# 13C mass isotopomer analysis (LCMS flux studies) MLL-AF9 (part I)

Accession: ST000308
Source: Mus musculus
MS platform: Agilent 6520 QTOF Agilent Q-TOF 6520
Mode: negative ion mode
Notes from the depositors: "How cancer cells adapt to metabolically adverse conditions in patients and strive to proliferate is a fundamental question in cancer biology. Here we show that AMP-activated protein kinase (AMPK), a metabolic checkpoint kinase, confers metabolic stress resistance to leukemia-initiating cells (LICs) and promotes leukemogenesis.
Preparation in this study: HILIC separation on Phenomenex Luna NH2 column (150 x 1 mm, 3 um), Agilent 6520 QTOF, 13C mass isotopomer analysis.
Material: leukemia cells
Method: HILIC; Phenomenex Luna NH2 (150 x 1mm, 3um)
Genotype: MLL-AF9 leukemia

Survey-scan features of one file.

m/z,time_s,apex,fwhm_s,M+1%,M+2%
404.015,1061,1.2e3,6,-,-
439.962,1062,1.9e3,11,-,-
477.936,1062,1.5e3,11,-,-
431.176,1062,1.3e3,29,-,-
477.941,1063,1.4e3,11,-,-
234.922,1063,1.4e3,4,-,-
445.226,1063,1.3e3,11,-,-
513.895,1063,1.2e3,8,-,-
168.989,1064,3.7e3,9,-,-
475.941,1064,3.5e3,9,-,-
488.269,1064,1.7e3,60,-,-
304.062,1064,1.3e3,14,-,-
249.035,1065,4.9e3,229,-,-
276.931,1065,3.9e3,70,-,-
170.997,1065,2.5e3,8,-,-
276.049,1065,1.3e3,80,-,-
503.272,1066,2.8e3,240,-,-
440.129,1067,4.1e3,8,-,-
388.131,1067,2.8e3,51,-,-
360.144,1067,1.5e3,103,-,-
327.033,1068,1.8e3,17,-,-
195.029,1068,1.4e3,11,-,-
374.144,1068,1.3e3,72,-,-
401.196,1068,1.3e3,28,-,-
271.157,1069,2.3e3,196,-,-
294.991,1069,2.0e3,7,-,-
718.802,1070,2.3e3,10,134,-
719.309,1071,3.4e3,8,-,-
283.262,1071,1.7e3,18,-,-
719.054,1072,3.5e3,9,52,-
958.742,1072,1.6e3,12,135,-
458.219,1072,1.4e3,65,-,-
476.923,1074,2.9e3,10,23,53
406.004,1074,2.5e3,10,-,-
514.881,1074,2.3e3,10,23,53
304.063,1074,1.3e3,27,-,-
480.965,1075,2.0e3,11,-,-
323.027,1075,1.8e3,9,-,-
390.122,1075,1.7e3,13,-,-
407.008,1075,1.5e3,10,-,-
424.975,1076,2.5e3,11,-,-
480.972,1076,2.3e3,9,-,-
347.084,1076,1.9e3,9,-,-
498.907,1076,1.3e3,10,-,-
283.263,1077,1.8e3,79,-,-
830.023,1078,1.7e3,7,-,-
504.995,1078,1.3e3,11,-,-
430.033,1079,5.0e3,10,13,-
408.010,1079,3.0e3,11,-,-
523.937,1079,2.1e3,11,-,-
928.962,1079,1.5e3,8,-,-
444.992,1079,1.3e3,6,-,-
505.980,1079,1.3e3,10,-,-
483.979,1080,5.1e3,11,27,49
853.052,1080,4.3e3,7,38,17
521.935,1080,4.2e3,11,-,-
158.923,1080,3.9e3,11,-,-
891.007,1080,2.2e3,7,-,-
327.031,1080,1.6e3,20,-,-
561.950,1080,1.5e3,10,-,-
541.944,1080,1.4e3,10,-,-
383.999,1081,3.9e3,11,-,-
830.689,1081,3.4e3,11,19,-
613.840,1081,1.5e3,10,-,-
611.841,1081,1.5e3,12,-,-
372.133,1083,1.3e3,109,-,-
331.101,1084,2.6e3,33,-,-
830.356,1084,2.4e3,11,-,-
831.025,1084,2.3e3,11,-,-
136.935,1084,2.2e3,57,-,-
317.098,1084,1.3e3,9,-,-
289.093,1084,1.3e3,28,-,-
360.140,1086,1.5e3,14,-,-
422.107,1087,1.3e3,44,-,-
486.248,1088,2.2e3,41,-,-
527.276,1088,1.4e3,26,51,-
533.175,1089,1.7e3,8,34,-
502.254,1089,1.4e3,41,-,-
529.287,1090,2.4e3,107,-,-
431.175,1090,1.3e3,33,-,-
423.094,1091,1.5e3,35,-,-
294.992,1091,1.4e3,32,-,-
460.228,1091,1.4e3,107,-,-
519.268,1092,1.3e3,119,-,-
417.180,1092,1.2e3,6,-,-
404.096,1092,1.2e3,6,-,-
472.248,1095,2.7e3,81,-,-
160.840,1095,2.6e3,15,-,-
329.092,1095,2.4e3,94,-,-
195.032,1095,1.5e3,42,-,-
196.902,1095,1.3e3,42,-,-
119.034,1096,2.4e3,41,-,-
501.264,1096,2.3e3,118,-,-
389.122,1096,1.6e3,172,-,-
499.277,1096,1.4e3,83,-,-
164.833,1096,1.3e3,20,-,-
527.277,1098,1.4e3,43,-,-
210.931,1099,2.2e3,72,-,-
317.097,1099,1.6e3,23,-,-
261.056,1099,1.6e3,46,-,-
545.285,1099,1.3e3,74,-,-
358.154,1100,2.0e3,22,-,-
471.256,1101,1.6e3,99,-,-
235.181,1101,1.5e3,38,-,-
304.062,1101,1.5e3,32,-,-
458.219,1102,1.4e3,47,-,-
513.295,1104,3.0e3,106,-,-
311.910,1104,1.6e3,37,-,-
275.936,1105,1.4e3,16,-,-
379.907,1105,1.3e3,32,-,-
388.130,1107,2.9e3,47,-,-
248.044,1107,1.5e3,38,-,-
207.068,1108,2.0e3,52,-,-
390.127,1108,1.4e3,43,-,-
115.075,1108,1.3e3,42,-,-
380.905,1110,2.6e3,38,34,-
198.954,1110,1.9e3,33,-,-
617.238,1110,1.9e3,264,-,-
664.320,1110,1.4e3,16,-,-
160.841,1111,2.9e3,46,-,-
173.956,1111,1.5e3,60,-,-
333.104,1111,1.4e3,33,-,-
315.114,1111,1.2e3,22,-,-
358.155,1112,2.0e3,22,-,-
380.013,1113,1.3e3,11,-,-
191.018,1114,1.7e3,15,-,-
368.998,1115,3.0e3,10,24,-
371.005,1115,1.6e3,9,-,-
519.931,1116,5.0e3,9,-,-
402.009,1116,2.8e3,7,-,-
808.118,1116,2.3e3,11,40,35
522.029,1116,1.4e3,11,35,-
403.555,1116,1.4e3,11,41,-
593.857,1116,1.2e3,10,-,-
484.040,1117,1.4e3,9,-,-
423.091,1118,1.5e3,18,-,-
500.019,1119,5.2e3,10,28,18
230.528,1119,3.0e3,9,-,-
362.977,1120,1.4e3,6,-,-
174.987,1120,1.4e3,13,-,-
134.046,1121,2.4e3,15,-,-
452.881,1121,1.5e3,11,-,-
286.910,1121,1.5e3,22,-,-
218.005,1121,1.2e3,5,-,-
376.943,1122,5.8e3,11,-,-
360.967,1123,1.5e3,9,-,-
170.908,1123,1.5e3,12,-,-
192.957,1124,4.5e3,17,-,-
601.895,1124,3.5e3,13,22,-
408.011,1124,3.3e3,13,-,-
603.931,1124,2.6e3,10,36,-
547.948,1124,1.9e3,12,29,32
515.947,1124,1.8e3,12,-,-
693.799,1124,1.6e3,12,-,-
619.869,1125,5.5e3,12,25,18
565.930,1125,4.4e3,12,21,-
158.925,1125,4.3e3,15,-,-
524.961,1125,3.5e3,8,38,-
148.863,1125,3.2e3,20,-,-
346.060,1125,2.7e3,13,-,-
563.933,1125,2.6e3,12,36,-
655.832,1125,2.4e3,14,25,67
513.446,1125,1.8e3,10,-,-
499.948,1125,1.7e3,8,-,-
691.800,1125,1.7e3,12,-,-
523.988,1125,1.6e3,7,-,-
532.427,1125,1.4e3,8,-,-
128.899,1125,1.2e3,22,-,-
510.001,1126,2.9e3,11,19,-
479.969,1126,2.3e3,11,-,-
173.006,1126,2.3e3,11,-,-
583.908,1126,1.9e3,13,32,-
168.913,1126,1.7e3,17,-,-
501.941,1126,1.6e3,10,-,-
639.863,1126,1.5e3,14,-,-
618.874,1127,2.5e3,12,-,-
174.990,1127,2.1e3,17,-,-
126.905,1127,1.8e3,15,-,-
463.971,1128,3.7e3,13,-,-
556.885,1128,2.5e3,14,23,-
191.019,1128,1.5e3,53,-,-
504.943,1129,2.4e3,12,-,-
194.954,1129,2.0e3,18,-,-
485.971,1129,1.4e3,13,-,-
402.994,1130,5.3e3,15,-,-
652.047,1130,3.2e3,9,-,-
594.844,1130,3.0e3,12,17,52
157.122,1131,2.2e3,166,-,-
558.875,1132,2.5e3,13,-,-
175.042,1134,4.0e3,154,-,-
119.033,1134,2.3e3,9,-,-
486.248,1134,1.9e3,141,-,-
59.014,1135,1.5e3,39,-,-
499.275,1135,1.3e3,15,-,-
195.807,1137,1.8e3,10,-,-
289.092,1137,1.2e3,15,-,-
501.261,1139,2.0e3,16,-,-
766.105,1140,3.0e3,21,-,-
487.280,1141,4.0e3,163,-,-
136.934,1141,1.9e3,16,-,-
